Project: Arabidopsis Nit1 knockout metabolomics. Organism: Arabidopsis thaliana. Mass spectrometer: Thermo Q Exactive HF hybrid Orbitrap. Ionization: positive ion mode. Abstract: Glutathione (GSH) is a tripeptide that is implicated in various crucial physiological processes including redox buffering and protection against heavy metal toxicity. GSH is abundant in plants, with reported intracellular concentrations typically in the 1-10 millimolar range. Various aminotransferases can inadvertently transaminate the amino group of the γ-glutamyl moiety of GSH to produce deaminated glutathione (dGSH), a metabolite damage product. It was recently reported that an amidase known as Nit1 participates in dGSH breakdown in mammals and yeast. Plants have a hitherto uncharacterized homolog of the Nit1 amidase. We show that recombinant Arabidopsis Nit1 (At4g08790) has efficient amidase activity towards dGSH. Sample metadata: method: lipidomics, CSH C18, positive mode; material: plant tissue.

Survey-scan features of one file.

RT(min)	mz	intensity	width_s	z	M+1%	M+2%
5.11	832.583	6.3e5	2	-	-	-
5.11	478.390	5.6e5	4	-	-	-
5.11	209.081	5.2e5	2	-	-	-
5.11	202.647	5.4e5	3	-	-	-
5.12	216.095	8.4e5	5	-	-	-
5.12	219.048	7.2e5	7	-	-	-
5.13	452.365	5.3e5	3	-	-	-
5.13	179.378	3.6e6	3	-	-	-
5.13	179.383	2.4e6	3	-	-	-
5.13	717.452	2.3e6	3	-	-	-
5.13	717.467	1.5e6	2	-	-	-
5.13	179.629	8.4e5	3	-	-	-
5.13	827.600	6.5e5	6	-	-	-
5.13	693.846	5.8e5	2	-	-	-
5.13	565.520	5.4e5	2	-	-	-
5.13	179.634	5.1e5	3	-	-	-
5.14	732.554	3.2e6	3	1	41	-
5.14	554.516	1.6e6	3	-	-	-
5.14	413.802	9.6e5	4	-	-	-
5.14	304.214	8.8e5	2	-	-	-
5.14	803.629	8.6e5	3	1	63	-
5.16	196.149	3.7e6	3	2	13	-
5.16	196.394	2.8e6	3	-	-	-
5.16	196.400	1.8e6	3	-	-	-
5.16	184.074	1.0e6	3	-	-	-
5.16	922.643	8.8e5	3	1	32	-
5.16	414.304	5.4e5	4	-	-	-
5.17	806.568	2.6e6	3	1	54	-
5.17	895.523	8.1e5	3	1	69	-
5.18	619.531	4.9e6	3	1	47	11
5.18	840.588	4.4e6	3	1	46	21
5.18	756.555	1.4e6	4	1	38	-
5.18	341.305	1.3e6	4	-	-	-
5.18	601.519	1.2e6	3	1	45	-
5.18	335.259	1.1e6	3	-	-	-
5.18	547.400	5.7e5	3	-	-	-
5.18	240.161	5.2e5	3	-	-	-
5.19	556.531	3.0e6	3	1	32	-
5.19	765.528	8.9e5	2	-	-	-
5.19	643.530	8.6e5	3	-	-	-
5.19	185.631	7.6e5	3	-	-	-
5.19	868.644	6.5e5	3	1	61	-
5.19	185.637	4.8e5	3	-	-	-
5.20	801.549	7.0e5	2	-	-	-
5.20	165.091	5.0e5	2	-	-	-
5.21	827.565	2.2e6	2	1	42	-
5.21	580.494	1.4e6	2	1	37	-
5.21	894.621	7.0e5	3	1	64	-
5.21	233.112	5.3e5	9	-	-	-
5.21	892.651	6.3e5	2	-	-	-
5.22	214.080	8.6e5	2	-	-	-
5.23	480.551	2.2e6	3	1	35	-
5.23	986.681	1.2e6	3	1	47	-
5.23	551.426	7.3e5	3	-	-	-
5.23	209.081	6.1e5	3	-	-	-
5.23	191.071	5.7e5	4	-	-	-
5.23	850.656	5.1e5	2	-	-	-
5.25	226.877	4.4e6	4	2	40	-
5.25	749.534	4.1e6	4	1	51	-
5.25	227.127	3.3e6	4	2	17	-
5.25	226.884	2.6e6	4	2	42	-
5.25	227.134	2.0e6	4	2	16	-
5.25	836.638	1.8e6	3	1	58	-
5.25	629.225	9.0e5	4	-	-	-
5.25	1008.646	8.3e5	4	1	87	52
5.25	475.379	6.0e5	4	1	47	-
5.25	552.430	4.8e5	4	-	-	-
5.26	816.651	6.6e5	6	-	-	-
5.27	994.629	2.9e6	4	1	74	39
5.27	826.596	1.8e6	5	1	43	-
5.27	921.502	8.8e5	4	-	-	-
5.27	792.562	7.6e5	10	1	71	-
5.29	953.618	4.6e6	3	1	64	20
5.29	948.663	3.4e6	3	1	53	-
5.29	771.517	3.2e6	2	1	50	-
5.29	921.509	9.8e5	3	1	84	44
5.29	193.143	4.9e5	3	-	-	-
5.29	214.100	1.1e6	14	-	-	-
5.30	800.656	1.2e6	9	1	53	-
5.30	484.452	1.0e6	3	1	37	-
5.30	673.482	5.0e5	2	-	-	-
5.31	580.494	3.4e6	2	1	36	-
5.31	812.618	3.1e6	2	1	47	24
5.31	704.524	3.1e6	2	1	45	11
5.31	953.531	2.5e6	3	1	71	54
5.31	690.509	1.7e6	5	1	41	-
5.31	814.559	1.5e6	4	-	-	-
5.31	765.619	1.2e6	9	1	64	27
5.31	714.508	9.6e5	3	1	46	-
5.31	585.451	9.0e5	3	1	45	-
5.31	794.567	8.1e5	3	1	48	-
5.31	747.610	7.8e5	8	1	45	17
5.31	575.505	7.1e5	3	1	22	-
5.31	695.466	6.7e5	2	-	-	-
5.31	740.524	5.5e5	3	-	-	-
5.31	744.598	5.1e5	2	-	-	-
5.31	905.581	3.8e6	3	1	60	-
5.31	758.571	3.2e6	4	1	37	-
5.31	680.599	2.8e6	5	1	55	13
5.31	887.565	1.6e6	8	1	56	-
5.31	185.631	1.6e6	2	-	-	-
5.31	888.632	1.5e6	3	1	63	19
5.31	601.519	9.7e5	2	1	49	-
5.31	185.637	9.7e5	2	-	-	-
5.31	185.882	7.2e5	2	-	-	-
5.31	769.490	7.1e5	7	-	-	-
5.31	866.590	5.8e5	4	-	-	-
5.31	797.520	5.3e5	5	1	45	-
5.32	756.555	2.0e6	6	-	-	-
5.32	611.465	1.8e6	4	1	43	-
5.32	746.576	1.7e6	4	1	38	12
5.32	664.604	1.4e6	3	1	53	-
5.32	745.594	9.0e5	7	-	-	-
5.32	930.689	7.6e5	3	1	49	-
5.32	613.562	7.1e5	7	-	-	-
5.32	187.058	5.2e5	12	-	-	-
5.33	156.113	8.9e5	11	-	-	-
5.33	820.585	6.2e5	4	1	49	-
5.34	786.602	5.3e6	4	1	49	8
5.34	812.581	1.1e6	4	1	71	-
5.34	605.516	8.4e5	3	-	-	-
5.34	757.558	8.0e5	5	-	-	-
5.34	786.506	7.6e5	3	1	50	-
5.34	933.576	7.0e5	5	1	78	-
5.34	605.550	6.9e5	3	1	40	-
5.34	903.566	6.6e5	6	-	-	-
5.34	935.646	5.1e5	4	-	-	-
5.35	445.368	1.6e6	4	1	32	-
5.36	406.794	1.1e6	3	2	54	-
5.36	478.390	7.8e5	6	1	40	-
5.36	209.081	5.2e5	6	-	-	-
5.37	301.141	2.6e6	6	1	21	-
5.37	551.505	1.5e6	3	1	38	-
5.37	436.343	1.1e6	7	1	36	-
5.37	413.267	7.7e5	7	1	20	-
5.37	350.255	6.1e5	15	-	-	-
5.37	228.105	5.8e5	10	-	-	-
5.37	805.612	5.4e5	5	1	47	-
5.37	931.573	5.4e5	3	-	-	-
5.38	324.218	3.9e6	10	1	19	-
5.38	815.566	2.4e6	4	1	55	18
5.38	751.534	2.3e6	6	1	53	13
5.38	236.168	1.9e6	25	-	-	-
5.38	484.452	1.8e6	2	1	33	-
5.38	692.637	1.4e6	3	1	58	-
5.38	669.560	1.4e6	3	1	44	-
5.38	567.421	1.0e6	4	1	55	-
5.38	314.278	5.8e5	3	-	-	-
5.38	242.121	5.7e5	11	-	-	-
5.38	723.522	5.7e5	3	1	52	-
5.38	512.484	5.7e5	2	1	45	-
5.39	639.488	1.9e6	3	1	18	-
5.40	214.102	1.2e6	15	-	-	-
5.40	159.031	8.9e5	6	-	-	-
5.41	214.080	1.6e6	9	-	-	-
5.42	615.499	4.8e6	2	1	48	11
5.42	629.567	3.0e6	4	1	53	-
5.42	810.609	1.9e6	4	1	56	-
5.42	773.532	1.8e6	6	1	48	10
5.42	659.537	1.6e6	3	-	-	-
5.42	597.489	1.4e6	2	1	37	-
5.42	653.455	1.4e6	3	1	31	6
5.42	158.128	1.3e6	2	-	-	-
5.42	335.258	9.1e5	2	1	14	-
5.42	158.133	8.0e5	3	-	-	-
5.42	538.521	6.2e5	3	1	29	-
5.42	158.379	5.6e5	2	-	-	-
5.42	788.627	4.0e6	3	1	46	17
5.42	931.560	8.4e5	3	1	66	-
5.42	626.573	6.7e5	3	-	-	-
5.43	489.394	1.4e6	4	1	41	-
5.43	141.001	4.1e6	30	-	-	-
5.43	214.102	1.1e6	3	-	-	-
5.45	593.515	4.7e6	3	1	34	22
5.45	311.258	4.6e6	3	1	18	6
5.45	190.143	4.4e6	3	2	12	-
5.45	190.149	3.1e6	3	2	12	-
5.45	577.520	2.7e6	3	1	45	-
5.45	885.554	2.1e6	9	-	-	-
5.45	190.394	1.9e6	3	-	-	-
5.45	190.399	1.4e6	3	-	-	-
5.45	814.643	1.1e6	3	1	69	-
5.45	755.568	8.3e5	2	-	-	-
5.45	184.074	7.1e5	4	-	-	-
5.45	509.550	5.0e5	3	-	-	-
5.46	801.629	2.1e6	4	1	38	-
5.46	193.145	1.3e6	3	-	-	-
5.46	780.558	1.1e6	4	-	-	-
5.46	193.151	9.1e5	3	-	-	-
5.46	610.542	8.6e5	2	-	-	-
5.46	508.546	7.1e5	3	-	-	-
5.46	193.396	6.5e5	3	-	-	-
5.46	718.538	5.3e5	3	-	-	-
5.46	796.606	4.8e5	4	-	-	-
5.47	886.557	1.1e6	10	-	-	-
5.47	800.626	4.2e6	4	-	-	-
5.47	756.554	1.6e6	5	1	53	-
5.47	263.237	8.0e5	3	-	-	-
5.48	793.524	9.4e5	4	1	50	-
5.48	854.591	7.9e5	5	1	58	-
5.49	512.483	2.7e6	3	1	39	-
5.49	214.101	1.1e6	5	-	-	-
5.49	477.447	6.5e5	2	1	43	-
5.50	1194.820	3.0e6	3	1	79	36
5.50	436.343	9.1e5	7	-	-	-
5.50	281.165	7.6e5	42	-	-	-
5.50	556.531	2.3e6	3	1	35	4
5.50	325.221	6.6e5	8	-	-	-
5.50	814.602	5.7e5	3	1	52	-
5.51	578.513	5.1e5	3	-	-	-
5.52	619.530	6.8e5	3	-	-	-
5.53	594.510	2.1e6	3	1	43	-
5.53	929.505	1.9e6	3	1	76	44
5.53	552.433	1.3e6	6	1	55	-
5.53	826.641	8.4e5	2	1	40	-
5.53	840.658	7.8e5	3	1	51	-
5.53	478.390	6.3e5	6	-	-	-
5.53	772.719	6.1e5	3	1	55	-
5.53	692.524	6.0e5	3	1	36	-
5.54	123.639	6.2e5	3	-	-	-
5.54	658.541	5.8e5	3	1	56	-
5.55	214.102	1.1e6	4	-	-	-
5.56	810.626	3.2e6	3	1	66	-
5.56	768.579	2.6e6	3	1	53	19
5.56	163.133	1.8e6	110	-	-	-
5.56	723.522	1.8e6	3	1	51	18
5.56	824.642	8.4e5	3	1	70	-
5.57	809.085	1.8e6	4	-	-	-
5.57	876.573	7.7e5	5	-	-	-
5.57	620.529	7.2e5	4	1	35	-
5.57	866.543	5.5e5	2	-	-	-
5.57	279.153	5.2e5	3	-	-	-
5.58	304.212	5.4e5	4	-	-	-
5.59	787.537	1.2e6	3	-	-	-
5.59	184.074	6.8e5	3	-	-	-
5.60	196.647	4.9e6	3	2	13	-
5.60	196.653	3.1e6	3	2	15	-
5.60	196.898	2.3e6	3	-	-	-
5.60	797.592	2.0e6	3	2	72	-
5.60	196.904	1.5e6	3	-	-	-
5.60	341.306	6.3e5	3	-	-	-
5.60	1190.893	6.1e5	1	-	-	-
5.60	838.559	8.2e5	8	1	43	-
5.60	337.274	5.0e5	4	-	-	-
5.60	830.638	4.9e5	3	-	-	-
5.61	680.600	6.2e5	7	1	51	-
5.62	824.627	5.2e5	3	-	-	-
5.62	902.649	2.0e6	3	1	50	20
5.62	740.519	1.1e6	3	1	62	-
5.65	834.600	1.1e6	4	1	59	16
5.65	999.291	6.0e5	3	1	91	-
5.65	998.291	5.9e5	3	-	-	-
5.65	868.644	4.9e5	4	1	55	-
5.65	610.185	4.0e6	3	1	60	42
5.65	619.531	1.2e6	4	1	47	7
5.65	214.100	1.1e6	4	-	-	-
5.65	826.640	7.7e5	3	1	37	-
5.66	800.657	4.0e6	4	1	67	15
5.66	414.374	1.8e6	3	1	28	-
5.66	325.221	8.0e5	15	-	-	-
5.66	582.510	7.3e5	4	1	38	-
5.66	828.688	7.2e5	4	1	58	11
5.66	188.055	5.5e5	15	-	-	-
5.66	819.540	5.1e5	4	1	69	16
5.67	611.556	2.6e6	4	1	52	12
5.67	236.168	1.8e6	16	-	-	-
5.67	805.612	1.1e6	4	1	59	21
5.67	629.567	2.1e6	4	1	44	12
5.67	669.560	1.3e6	4	1	44	15
5.67	664.604	1.1e6	4	1	57	-
5.67	692.637	8.6e5	4	1	53	-
5.69	301.141	3.1e6	7	1	21	-
5.69	436.343	9.5e5	14	-	-	-
5.69	929.618	7.4e5	3	1	59	-
5.70	131.163	1.3e6	2	-	-	-
5.70	413.267	8.7e5	7	1	31	-
5.70	924.658	5.2e5	8	-	-	-
5.71	913.510	1.7e6	4	1	69	36
5.72	829.582	3.2e6	4	1	53	15
5.72	905.581	2.6e6	4	1	63	21
5.72	824.626	1.8e6	4	1	46	-
5.72	890.521	6.9e5	4	-	-	-
5.73	789.617	4.9e6	4	1	58	21
5.73	869.560	7.2e5	4	1	63	-
5.73	812.693	3.3e6	4	1	58	19
5.73	151.076	1.2e6	4	1	6	-
5.73	887.566	1.1e6	7	1	50	-
5.73	766.654	9.1e5	6	-	-	-
5.75	587.339	9.7e5	4	1	47	19
5.76	828.657	2.2e6	4	1	55	19
5.76	767.632	1.5e6	4	1	58	19
5.76	814.630	1.5e6	6	1	48	-
5.76	811.674	8.2e5	4	-	-	-
5.76	209.081	6.8e5	8	-	-	-
5.76	903.563	5.0e5	4	1	57	-
5.76	532.441	3.8e6	4	1	32	6
5.76	850.640	2.1e6	5	1	50	17
5.76	758.571	1.1e6	5	1	47	-
5.76	901.549	1.0e6	3	1	51	-
5.76	788.519	9.2e5	6	1	42	10
5.76	187.058	6.7e5	16	-	-	-
5.76	186.135	6.1e5	3	-	-	-
5.76	760.585	5.7e5	3	1	52	12
5.77	791.567	1.4e6	3	1	59	22
5.77	515.414	9.8e5	5	1	33	-
5.77	624.642	8.7e5	4	1	46	-
5.77	919.559	8.1e5	4	1	61	32
5.77	228.105	6.0e5	24	-	-	-
5.77	560.472	4.9e5	4	1	37	-
5.78	868.608	2.2e6	5	1	57	17
5.78	540.536	1.6e6	4	1	43	9
5.78	896.675	5.1e5	4	1	59	-
5.79	800.618	1.1e6	4	1	53	-
5.80	214.102	1.2e6	19	-	-	-
5.81	993.651	3.3e6	3	1	56	16
5.81	770.571	2.8e6	4	1	43	-
5.81	885.554	2.3e6	10	1	80	-
5.81	864.574	1.5e6	4	1	55	-
5.81	551.426	1.5e6	3	1	42	11
5.81	988.695	1.1e6	4	1	53	26
5.81	452.363	1.0e6	4	1	21	-
5.81	747.609	7.1e5	6	-	-	-
5.81	537.396	6.1e5	5	1	31	-
5.82	451.358	1.9e6	4	-	-	-
5.82	503.410	8.0e5	3	1	46	-
5.83	366.265	1.3e6	25	1	26	-
5.83	478.390	7.6e5	15	-	-	-
5.84	723.521	2.8e6	3	1	47	13
5.84	629.456	2.1e6	3	1	42	12
5.84	156.113	9.9e5	32	-	-	-
5.84	740.549	7.7e5	3	1	51	-
5.84	812.693	5.0e5	3	-	-	-
5.85	152.379	5.0e5	3	-	-	-
5.85	749.625	3.8e6	3	1	55	18
5.85	573.489	2.2e6	3	1	44	-
5.85	313.274	1.8e6	3	1	19	-
5.85	335.258	1.7e6	3	1	25	-
5.85	152.129	1.2e6	3	-	-	-
5.85	337.274	1.0e6	3	-	-	-
5.85	152.133	8.4e5	3	-	-	-
5.85	661.552	6.0e5	2	-	-	-
5.85	768.579	4.9e5	3	1	21	-
5.86	508.583	3.5e6	3	1	41	-
5.86	662.574	3.3e6	3	1	39	11
5.86	789.617	2.0e6	3	1	62	19
5.86	617.515	1.8e6	3	1	44	7
5.86	599.505	9.6e5	3	1	37	-
5.86	655.472	8.7e5	3	1	48	-
5.86	158.632	6.3e5	3	-	-	-
5.87	1165.008	9.0e5	2	1	70	-
5.87	1171.030	6.4e5	2	1	73	-
5.87	767.634	5.4e5	3	-	-	-
5.87	160.023	6.1e5	7	-	-	-
5.89	473.400	9.0e5	3	1	34	-
5.89	748.595	5.9e5	3	-	-	-
5.89	1126.045	4.9e5	2	-	-	-
5.89	534.525	4.9e6	4	1	39	11
5.89	707.493	4.3e6	4	-	-	-
5.89	736.544	2.9e6	3	1	50	12
5.89	165.861	2.6e6	3	2	14	-
5.89	574.518	2.5e6	5	1	37	-
5.89	165.865	1.8e6	3	2	10	-
5.89	856.608	1.4e6	5	1	48	43
5.89	166.111	1.2e6	3	-	-	-
5.89	170.117	1.1e6	3	-	-	-
5.89	607.391	1.1e6	3	1	53	-
5.89	722.531	9.7e5	3	-	-	-
5.89	800.617	9.3e5	4	-	-	-
5.89	792.607	9.0e5	2	1	60	-
5.89	731.493	8.5e5	3	1	59	-
5.89	166.116	7.9e5	3	-	-	-
5.89	723.510	7.3e5	3	-	-	-
5.89	701.411	7.2e5	3	1	39	-
5.89	170.122	7.2e5	3	-	-	-
5.89	187.636	7.1e5	3	-	-	-
5.89	170.368	5.0e5	3	-	-	-
5.89	754.562	5.0e5	3	1	29	-
5.90	406.794	8.6e5	3	2	42	-
5.90	848.506	6.5e5	4	1	65	-
5.92	144.175	5.1e5	16	-	-	-
5.93	800.657	6.2e5	6	-	-	-
5.94	503.410	8.7e5	2	1	23	-
5.94	801.621	8.0e5	4	-	-	-
5.94	837.524	6.3e5	4	1	40	37
5.94	191.071	4.9e5	6	-	-	-
5.94	339.290	3.3e6	3	1	20	-
5.94	577.520	3.0e6	3	1	39	-
5.94	802.642	2.6e6	3	1	55	15
5.94	595.531	1.4e6	3	-	-	-
5.94	611.557	7.1e5	3	-	-	-
5.94	612.559	7.0e5	3	1	29	-
5.94	629.567	6.4e5	4	1	62	-
5.94	194.888	5.4e5	4	-	-	-
5.94	847.553	5.3e5	3	-	-	-
5.95	313.274	4.1e6	3	1	24	-
5.95	770.571	2.3e6	4	1	49	14
5.95	795.540	1.2e6	4	1	54	-
5.95	664.604	5.7e5	3	-	-	-
5.97	891.528	7.4e5	4	-	-	-
5.97	840.613	4.9e5	3	1	33	-
